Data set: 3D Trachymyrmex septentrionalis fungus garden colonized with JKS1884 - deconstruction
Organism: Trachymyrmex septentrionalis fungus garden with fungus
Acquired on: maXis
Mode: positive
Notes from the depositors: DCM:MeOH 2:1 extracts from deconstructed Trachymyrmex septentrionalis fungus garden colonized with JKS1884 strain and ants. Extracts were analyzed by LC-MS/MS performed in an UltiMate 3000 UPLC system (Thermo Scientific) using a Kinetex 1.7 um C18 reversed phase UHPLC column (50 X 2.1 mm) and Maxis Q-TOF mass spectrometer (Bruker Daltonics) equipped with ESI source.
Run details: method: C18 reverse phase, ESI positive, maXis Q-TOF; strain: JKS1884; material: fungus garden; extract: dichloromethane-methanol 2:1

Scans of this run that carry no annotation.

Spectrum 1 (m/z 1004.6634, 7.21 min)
peaks = [(758.514,5),(759.521,2),(760.523,1),(944.642,1),(945.646,1),(1004.664,100)]

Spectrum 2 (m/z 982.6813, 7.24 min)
peaks = [(100.115,4),(213.196,8),(255.172,21),(256.176,4),(268.222,6),(270.182,5),(270.220,21),(328.252,3),(340.261,36),(341.265,8),(346.258,13),(347.262,4),(367.268,4),(368.254,100),(369.261,22),(381.316,4),(438.326,3),(439.330,6),(459.347,4),(465.306,3),(467.324,83),(468.329,18),(469.326,3),(498.344,3),(516.362,5),(516.383,5),(522.319,3),(524.344,64),(525.347,24),(526.351,5),(637.425,15),(638.443,4),(639.426,4),(728.509,3),(736.540,7),(737.538,5)]

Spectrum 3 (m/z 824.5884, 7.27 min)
peaks = [(144.104,18),(149.137,16),(162.115,17),(184.075,63),(202.143,22),(204.095,16),(209.114,15),(236.150,93),(271.135,13),(274.157,14),(357.222,12),(374.215,12),(402.268,13),(442.279,22),(454.277,14),(478.352,24),(481.286,35),(494.341,47),(496.359,36),(497.355,16),(511.361,12),(512.357,100),(513.364,54),(566.376,19),(702.507,17),(718.479,26),(719.480,16),(754.560,15),(756.585,24),(757.593,16),(770.562,15),(772.573,78),(773.582,30),(788.574,30),(789.566,23),(790.587,14)]

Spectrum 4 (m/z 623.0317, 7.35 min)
peaks = [(204.975,4),(269.935,5),(289.944,7),(291.941,4),(300.290,6),(331.951,10),(351.962,8),(353.957,6),(393.970,20),(411.979,4),(413.977,11),(415.972,14),(455.987,17),(457.982,6),(475.995,20),(477.990,37),(478.985,4),(540.007,100),(541.009,12),(558.016,29),(559.016,4),(623.032,97)]

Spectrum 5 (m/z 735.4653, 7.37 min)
peaks = [(184.075,22),(207.100,33),(211.058,24),(223.128,19),(263.125,44),(277.142,23),(317.212,19),(333.207,30),(335.147,32),(335.221,43),(389.230,19),(391.247,27),(405.260,27),(407.241,51),(423.235,55),(424.236,21),(435.235,43),(437.247,19),(445.258,28),(447.236,100),(448.238,21),(449.250,22),(461.252,36),(463.265,37),(474.379,27),(487.268,52),(488.267,20),(517.352,20),(557.343,51),(573.346,33),(575.357,78),(576.362,24),(589.362,28),(607.344,50),(647.377,51),(735.460,22)]

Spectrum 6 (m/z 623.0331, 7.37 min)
peaks = [(269.936,5),(287.948,5),(289.945,6),(290.927,4),(300.288,4),(331.953,10),(351.962,8),(353.956,7),(373.963,4),(393.972,20),(395.964,4),(413.978,12),(415.972,14),(455.987,23),(457.980,7),(475.992,21),(477.988,37),(478.992,4),(540.006,100),(541.010,11),(558.016,33),(623.031,96)]

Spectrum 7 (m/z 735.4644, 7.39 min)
peaks = [(184.074,7),(207.099,14),(263.125,17),(333.203,9),(335.146,17),(335.219,8),(349.164,7),(377.194,9),(407.240,9),(423.234,11),(435.234,12),(445.255,22),(446.262,8),(447.235,100),(448.239,24),(449.247,7),(451.318,36),(452.320,24),(453.328,8),(461.251,40),(462.255,11),(463.262,16),(474.378,10),(487.266,25),(501.280,9),(519.255,13),(557.345,12),(573.341,24),(574.347,10),(575.356,30),(589.366,10),(607.346,49),(608.349,18),(647.374,25),(648.377,9),(735.464,15)]

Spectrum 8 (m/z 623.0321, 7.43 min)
peaks = [(248.981,4),(287.946,5),(289.945,8),(309.952,4),(329.961,4),(331.954,12),(333.947,4),(351.960,7),(353.957,5),(373.964,4),(393.969,23),(395.970,4),(413.976,13),(415.971,15),(455.987,20),(457.984,6),(475.994,23),(476.992,4),(477.988,35),(478.984,4),(540.006,100),(541.008,13),(558.016,30),(559.019,4),(623.032,96)]

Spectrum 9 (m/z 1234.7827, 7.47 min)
peaks = [(135.085,4),(145.088,4),(152.072,4),(203.063,4),(207.100,4),(229.089,4),(231.139,4),(295.178,4),(299.162,4),(320.145,4),(337.172,4),(350.269,5),(370.216,6),(424.244,4),(447.133,4),(468.382,5),(477.319,4),(480.210,4),(525.323,4),(545.319,4),(576.353,4),(610.311,4),(638.438,4),(641.401,4),(730.445,4),(758.505,6),(758.582,4),(782.233,4),(807.487,8),(808.516,5),(916.247,4),(1190.736,9),(1190.785,6),(1191.771,11),(1192.807,8),(1234.775,100)]

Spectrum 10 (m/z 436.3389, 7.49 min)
peaks = [(107.052,2),(107.086,2),(109.092,2),(112.077,2),(126.052,3),(128.037,2),(147.117,2),(155.088,2),(159.117,2),(163.146,3),(164.161,2),(167.111,2),(172.993,2),(184.075,2),(211.110,2),(215.168,3),(227.146,2),(231.210,2),(243.213,2),(251.201,2),(256.978,2),(273.182,2),(277.174,2),(277.214,2),(280.183,6),(321.125,2),(368.348,3),(389.343,2),(436.339,100)]

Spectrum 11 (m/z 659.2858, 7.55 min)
peaks = [(105.072,2),(107.012,2),(121.099,2),(132.079,2),(134.110,2),(163.114,3),(163.151,4),(175.115,2),(177.128,2),(189.086,2),(193.129,2),(207.102,2),(221.114,4),(227.125,3),(247.080,3),(257.170,2),(279.227,3),(302.155,2),(329.077,3),(333.193,2),(335.220,2),(357.224,2),(373.206,2),(383.217,2),(393.090,2),(401.236,3),(419.309,2),(473.335,2),(515.350,2),(532.372,2),(571.394,2),(573.328,3),(641.416,2),(641.461,3),(657.428,3),(659.288,100)]

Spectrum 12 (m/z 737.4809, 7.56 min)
peaks = [(207.101,18),(211.059,33),(221.115,14),(223.133,43),(236.149,63),(253.104,19),(263.127,34),(311.149,28),(322.141,28),(333.205,24),(335.146,40),(349.160,23),(377.198,15),(389.227,16),(405.228,27),(405.257,20),(407.239,27),(423.234,34),(435.230,18),(437.257,17),(447.262,15),(461.255,25),(463.265,15),(474.381,100),(475.384,37),(498.380,45),(499.382,14),(517.351,26),(519.261,18),(559.360,21),(573.352,34),(577.369,63),(578.380,15),(607.336,28),(649.384,18),(737.482,68)]

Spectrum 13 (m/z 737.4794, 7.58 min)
peaks = [(195.101,22),(207.099,50),(211.058,42),(223.129,46),(236.149,33),(253.103,37),(263.125,59),(279.122,25),(319.223,20),(322.136,50),(323.143,23),(333.204,37),(335.145,60),(349.163,25),(389.230,28),(405.224,34),(405.259,29),(406.227,24),(407.238,52),(421.253,29),(423.235,83),(435.235,29),(447.233,58),(461.246,40),(474.377,77),(475.383,26),(498.379,30),(517.346,23),(559.362,37),(573.341,42),(575.395,24),(577.371,91),(578.371,32),(591.386,33),(607.344,55),(737.479,100)]

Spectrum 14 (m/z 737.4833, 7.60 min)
peaks = [(207.097,20),(236.149,12),(263.124,22),(277.135,6),(333.202,5),(335.144,18),(349.158,6),(377.192,7),(389.227,7),(391.201,6),(405.222,7),(423.234,5),(435.231,14),(445.250,15),(446.258,8),(447.230,100),(448.236,22),(449.244,6),(456.366,6),(461.247,41),(462.246,9),(474.374,23),(475.377,6),(498.375,9),(519.252,15),(559.353,12),(573.337,28),(574.340,8),(575.345,6),(575.388,7),(577.366,30),(578.372,11),(591.383,8),(607.341,32),(608.341,13),(737.475,29)]

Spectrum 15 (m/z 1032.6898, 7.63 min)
peaks = [(758.520,5),(759.524,2),(944.649,1),(1030.687,1),(1032.699,100)]

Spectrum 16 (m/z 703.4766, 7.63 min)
peaks = [(123.083,9),(143.089,8),(153.059,8),(209.114,17),(211.062,8),(267.128,9),(323.147,13),(333.197,8),(335.149,8),(335.220,68),(336.218,11),(391.248,44),(392.254,11),(407.240,11),(447.284,8),(463.270,30),(464.269,16),(477.293,9),(519.329,12),(535.379,8),(559.367,9),(561.488,17),(562.496,11),(573.347,13),(574.388,16),(575.359,33),(576.358,22),(587.401,8),(615.388,100),(616.345,9),(616.397,43),(617.386,9),(685.457,13),(687.483,10),(701.462,9),(703.473,32)]

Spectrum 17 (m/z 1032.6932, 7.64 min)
peaks = [(758.515,6),(759.516,3),(760.516,1),(944.647,1),(945.651,1),(1030.697,1),(1032.695,100)]

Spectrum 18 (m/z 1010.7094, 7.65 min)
peaks = [(184.072,3),(184.134,4),(213.163,3),(213.195,12),(255.171,22),(256.178,3),(259.242,5),(268.224,6),(270.216,22),(271.219,6),(273.105,3),(286.237,9),(303.230,3),(340.258,29),(341.266,6),(367.271,3),(368.256,100),(369.255,10),(370.258,6),(374.295,17),(375.290,5),(439.325,6),(467.321,99),(468.331,20),(469.341,5),(487.379,5),(488.381,4),(524.343,70),(525.347,22),(526.353,3),(544.394,6),(637.432,21),(638.436,6),(643.458,3),(709.429,3),(736.527,9)]

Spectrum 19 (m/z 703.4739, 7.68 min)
peaks = [(184.073,14),(206.127,7),(207.099,7),(211.060,8),(223.132,9),(247.128,6),(263.121,8),(295.151,8),(323.146,10),(335.217,47),(336.224,8),(337.227,7),(379.169,6),(391.243,35),(392.254,8),(449.300,12),(450.254,7),(463.264,26),(464.266,7),(477.281,8),(505.311,9),(519.325,7),(534.349,7),(561.485,7),(563.360,15),(573.342,8),(574.380,9),(575.353,100),(576.360,34),(577.364,7),(615.388,48),(616.390,25),(617.403,13),(685.465,17),(686.469,9),(703.477,30)]

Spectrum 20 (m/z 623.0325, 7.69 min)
peaks = [(125.993,4),(287.945,4),(289.941,5),(331.953,13),(351.958,11),(353.954,5),(393.970,20),(395.965,4),(413.976,14),(415.972,14),(416.958,4),(455.987,21),(457.982,7),(475.992,24),(477.989,38),(478.989,4),(540.006,96),(541.009,10),(558.016,33),(559.018,4),(623.031,100)]

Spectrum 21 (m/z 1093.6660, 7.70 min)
peaks = [(333.200,11),(431.245,7),(443.243,9),(559.326,7),(587.349,8),(589.338,8),(627.355,9),(628.358,12),(641.364,7),(643.375,9),(683.375,7),(727.440,7),(739.445,7),(754.472,7),(755.451,9),(767.469,9),(771.466,9),(773.449,16),(787.462,15),(788.465,8),(811.473,7),(845.485,8),(915.551,8),(931.555,8),(932.580,7),(933.556,32),(934.564,20),(947.572,15),(948.561,7),(1003.573,9),(1005.573,10),(1059.680,9),(1090.743,39),(1091.647,17),(1091.734,28),(1093.671,100)]

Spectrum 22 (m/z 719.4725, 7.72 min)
peaks = [(139.037,14),(184.072,23),(207.102,22),(223.132,28),(239.141,14),(251.127,19),(263.123,16),(265.250,18),(295.156,17),(311.149,13),(319.229,20),(335.154,20),(335.221,19),(349.163,20),(407.243,14),(423.239,18),(435.231,15),(447.240,34),(449.249,13),(461.252,20),(475.284,13),(477.244,16),(479.264,23),(491.269,17),(501.245,28),(519.297,21),(531.299,29),(559.360,26),(560.370,14),(571.347,15),(577.520,100),(578.530,34),(589.337,44),(591.352,18),(631.387,22),(717.457,15)]

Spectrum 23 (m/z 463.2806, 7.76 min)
peaks = [(131.046,3),(355.222,55),(356.226,11),(357.231,1),(373.234,2),(463.279,100)]

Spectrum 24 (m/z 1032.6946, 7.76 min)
peaks = [(259.169,1),(411.329,1),(592.675,2),(631.433,1),(758.511,6),(759.517,3),(760.533,1),(944.653,1),(945.632,1),(945.691,1),(1029.672,1),(1032.693,100)]

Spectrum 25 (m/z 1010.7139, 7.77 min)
peaks = [(118.123,8),(173.130,10),(179.102,8),(184.071,8),(188.117,8),(213.154,8),(213.196,10),(227.138,11),(255.167,24),(259.241,7),(270.183,8),(270.216,17),(271.222,9),(340.260,50),(341.216,7),(341.257,15),(356.253,7),(368.254,100),(369.259,27),(370.258,9),(371.257,8),(374.252,12),(374.288,22),(439.340,8),(456.343,9),(467.248,7),(467.321,97),(468.332,27),(469.347,7),(487.376,14),(524.343,58),(525.349,23),(544.394,11),(583.364,8),(637.434,18),(736.528,9)]

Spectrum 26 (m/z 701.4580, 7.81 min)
peaks = [(139.037,22),(207.099,30),(209.114,23),(211.058,31),(223.131,48),(247.129,38),(287.160,23),(303.154,46),(317.209,31),(333.202,61),(335.216,51),(351.177,23),(375.178,31),(389.228,27),(391.244,55),(433.248,24),(446.261,26),(463.265,75),(464.267,24),(475.263,25),(486.294,26),(487.262,70),(503.296,44),(515.298,28),(527.295,100),(528.299,29),(567.323,72),(573.343,25),(575.353,60),(595.354,28),(597.373,23),(613.370,99),(614.373,33),(615.384,63),(655.415,30),(701.459,34)]

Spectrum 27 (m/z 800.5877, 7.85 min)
peaks = [(144.104,16),(184.074,49),(185.078,6),(236.149,66),(237.154,7),(390.254,9),(402.248,10),(416.268,10),(456.370,29),(474.380,100),(475.384,29),(476.390,12),(492.338,6),(494.342,6),(510.344,16),(528.378,9),(529.390,8),(628.474,13),(629.480,9),(638.499,21),(640.483,56),(641.482,23),(650.491,7),(654.496,28),(655.488,10),(656.479,13),(666.495,21),(667.489,7),(730.560,6),(731.569,8),(732.581,37),(733.592,13),(748.580,48),(749.588,22),(766.577,10),(767.579,7)]

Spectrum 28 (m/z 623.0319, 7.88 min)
peaks = [(269.936,5),(287.950,4),(289.943,6),(291.936,4),(331.953,12),(351.957,7),(353.956,4),(393.970,23),(395.965,5),(413.975,13),(415.974,11),(455.989,17),(457.983,6),(475.993,20),(477.990,36),(478.995,4),(540.006,100),(541.008,13),(558.017,35),(559.016,6),(620.706,4),(623.034,96)]

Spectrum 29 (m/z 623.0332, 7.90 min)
peaks = [(125.992,4),(287.949,4),(289.943,6),(291.938,4),(331.953,11),(351.958,6),(353.951,4),(373.963,5),(393.971,17),(395.963,6),(411.984,4),(413.976,15),(415.974,13),(455.988,20),(457.982,7),(475.992,22),(477.988,42),(478.985,6),(540.004,100),(541.008,9),(558.016,34),(559.024,4),(620.706,4),(623.031,89)]

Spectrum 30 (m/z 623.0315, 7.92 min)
peaks = [(269.934,4),(287.950,4),(289.941,6),(290.925,4),(329.958,4),(331.955,12),(333.949,5),(351.960,7),(353.954,6),(373.965,4),(391.972,4),(393.971,23),(395.967,5),(413.975,12),(415.973,15),(455.987,18),(457.984,6),(475.992,23),(477.989,38),(478.988,5),(540.005,96),(541.010,12),(558.017,27),(620.708,5),(623.032,100)]
